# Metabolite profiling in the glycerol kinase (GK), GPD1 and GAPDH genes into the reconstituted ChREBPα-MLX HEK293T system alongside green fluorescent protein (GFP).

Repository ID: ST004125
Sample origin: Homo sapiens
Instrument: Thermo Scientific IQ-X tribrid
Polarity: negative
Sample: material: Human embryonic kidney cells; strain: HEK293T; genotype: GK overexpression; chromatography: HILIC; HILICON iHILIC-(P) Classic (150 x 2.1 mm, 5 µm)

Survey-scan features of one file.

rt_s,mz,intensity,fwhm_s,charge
432,85.029,7.5e4,18,-
432,403.555,5.2e4,8,-
432,278.981,4.9e4,12,-
432,180.087,3.8e4,8,-
432,95.014,3.6e4,12,-
432,578.187,3.0e4,6,-
432,269.088,2.9e4,15,-
432,96.977,2.8e4,12,-
432,324.123,2.5e4,6,-
432,458.114,2.2e4,6,-
432,494.167,2.2e4,6,-
432,125.024,2.2e4,22,-
432,330.130,1.9e4,12,-
432,222.062,1.8e4,15,-
432,286.104,1.8e4,11,-
432,243.098,1.5e4,17,-
432,143.082,1.5e4,8,-
432,263.125,1.3e4,6,-
432,110.061,1.2e4,9,-
433,348.106,1.0e5,8,-
433,310.114,6.4e4,8,-
433,424.126,4.3e4,8,-
433,320.092,2.6e4,10,-
433,416.141,2.4e4,6,-
433,379.105,2.2e4,8,-
433,246.020,1.8e4,8,-
433,423.130,1.5e4,6,-
433,361.092,1.5e4,9,-
435,275.088,8.4e4,9,-
435,594.182,6.9e4,6,1
435,192.087,4.5e4,10,-
435,474.109,2.5e4,6,-
435,473.162,2.0e4,6,-
436,324.087,8.0e4,9,-
436,248.023,4.4e4,9,-
436,212.086,1.7e4,7,-
436,221.066,1.6e4,12,-
436,178.018,1.4e4,7,-
436,493.066,1.3e4,6,-
438,249.055,2.0e5,7,1
438,117.019,2.0e5,10,1
438,78.959,2.0e5,13,-
438,573.127,1.7e5,6,1
438,265.148,1.6e5,19,1
438,256.076,1.5e5,9,-
438,73.029,1.5e5,6,-
438,250.093,1.4e5,6,-
438,151.013,1.4e5,7,-
438,266.088,1.3e5,6,-
438,191.020,1.2e5,15,-
438,237.124,1.2e5,7,1
438,80.965,1.0e5,13,-
438,165.019,9.2e4,21,-
438,303.032,8.9e4,6,-
438,116.960,8.2e4,19,-
438,91.029,6.7e4,28,-
438,249.109,6.2e4,7,-
438,268.104,5.4e4,6,-
438,248.973,5.3e4,33,-
438,172.958,5.3e4,16,-
438,192.018,5.2e4,6,-
438,71.515,5.0e4,6,-
438,116.928,4.9e4,18,-
438,170.997,4.7e4,18,-
438,71.516,4.6e4,7,-
438,194.906,4.4e4,16,-
438,103.040,4.2e4,28,-
438,126.056,4.1e4,7,-
438,270.812,3.9e4,27,-
438,189.040,3.8e4,21,-
438,208.934,3.8e4,6,-
438,140.072,3.7e4,13,-
438,302.055,3.5e4,6,-
438,203.104,3.4e4,7,-
438,247.039,3.4e4,6,-
438,344.110,3.1e4,7,-
438,101.061,2.8e4,20,-
438,272.054,2.6e4,4,-
438,593.143,2.6e4,6,-
438,277.050,2.6e4,6,-
438,239.140,2.4e4,18,-
438,272.150,2.4e4,9,-
438,324.016,2.2e4,4,-
438,239.077,2.1e4,6,-
438,242.052,2.1e4,18,-
438,72.993,2.1e4,6,-
438,238.108,2.1e4,9,-
438,188.093,1.9e4,10,-
438,96.045,1.9e4,13,-
438,201.040,1.9e4,18,-
438,327.181,1.8e4,12,-
438,219.051,1.8e4,13,-
438,149.045,1.6e4,24,-
438,323.112,1.6e4,6,-
438,111.045,1.5e4,9,-
438,192.033,1.5e4,18,-
438,184.061,1.4e4,16,-
438,154.947,1.4e4,7,-
438,308.186,1.4e4,9,-
438,160.949,1.3e4,19,-
438,138.056,1.3e4,16,-
438,201.077,1.3e4,10,-
438,230.067,1.3e4,9,-
439,282.065,1.3e5,7,-
439,95.980,1.0e5,28,1
439,134.895,9.8e4,6,-
439,126.905,7.7e4,34,-
439,137.036,7.2e4,9,-
439,175.061,7.0e4,7,-
439,275.054,6.8e4,7,-
439,93.046,6.4e4,7,-
439,72.009,6.0e4,12,-
439,75.009,5.7e4,28,-
439,155.059,5.6e4,9,-
439,307.034,4.5e4,7,-
439,110.072,4.0e4,7,-
439,136.052,4.0e4,9,-
439,343.091,3.8e4,6,-
439,111.009,3.4e4,18,-
439,203.056,3.4e4,9,-
439,105.019,3.1e4,26,-
439,136.892,3.0e4,7,-
439,169.098,2.7e4,9,-
439,365.051,2.4e4,6,-
439,253.987,2.3e4,6,-
439,103.999,2.3e4,21,-
439,172.098,2.1e4,13,-
439,103.004,2.0e4,7,-
439,94.030,1.8e4,28,-
439,309.171,1.8e4,7,-
439,119.976,1.5e4,12,-
439,267.011,1.3e4,6,-
439,357.141,1.2e4,12,-
441,200.056,2.0e5,9,1
441,162.023,1.3e5,7,-
441,185.057,7.9e4,7,-
441,245.078,6.1e4,10,-
441,260.023,5.7e4,9,-
441,174.077,5.6e4,9,-
441,265.019,4.7e4,7,-
441,73.791,4.3e4,7,-
441,245.125,3.3e4,7,-
441,391.147,3.1e4,9,-
441,203.067,3.1e4,7,-
441,177.040,3.1e4,15,-
441,291.083,3.0e4,6,-
441,73.792,2.8e4,7,-
441,241.012,2.8e4,7,-
441,227.067,2.1e4,6,-
441,88.259,2.0e4,10,-
441,310.125,1.7e4,6,-
442,331.555,1.8e5,7,2
442,926.256,1.8e5,6,1
442,299.087,1.7e5,7,-
442,143.035,1.6e5,25,1
442,87.045,6.8e4,10,-
442,117.056,4.5e4,9,-
442,152.044,3.8e4,9,-
442,343.995,3.3e4,10,-
442,543.163,3.2e4,6,-
442,171.066,2.6e4,12,-
442,116.900,2.3e4,25,-
442,442.167,1.7e4,6,-
442,297.108,1.7e4,6,-
442,87.822,1.6e4,10,-
444,261.132,1.2e5,7,-
444,392.201,1.1e5,6,-
444,283.113,1.0e5,6,1
444,654.340,8.8e4,6,-
444,411.165,5.7e4,9,-
444,97.028,5.1e4,7,-
445,649.303,1.9e5,6,-
445,376.101,1.1e5,9,1
445,166.039,6.5e4,7,-
445,409.105,6.4e4,6,-
445,345.143,3.9e4,9,-
445,370.151,3.5e4,6,-
445,158.057,2.8e4,7,-
445,921.220,2.5e4,6,-
445,168.036,2.0e4,7,-
447,644.267,1.7e5,6,-
447,775.336,1.2e5,6,-
447,603.158,1.1e5,7,1
447,217.119,1.1e5,9,-
447,239.082,4.3e4,6,-
447,324.093,3.9e4,7,-
447,277.038,3.8e4,6,-
447,153.035,2.4e4,9,-
447,381.110,2.1e4,7,-
447,156.991,1.6e4,6,-
448,299.101,2.0e5,9,-
448,428.109,1.6e5,7,-
448,226.048,1.4e5,9,-
448,368.088,1.2e5,6,-
448,820.282,1.2e5,6,-
448,125.001,1.2e5,7,-
448,694.248,8.9e4,6,-
448,152.996,7.6e4,7,-
448,145.051,7.4e4,7,-
448,316.116,4.9e4,9,-
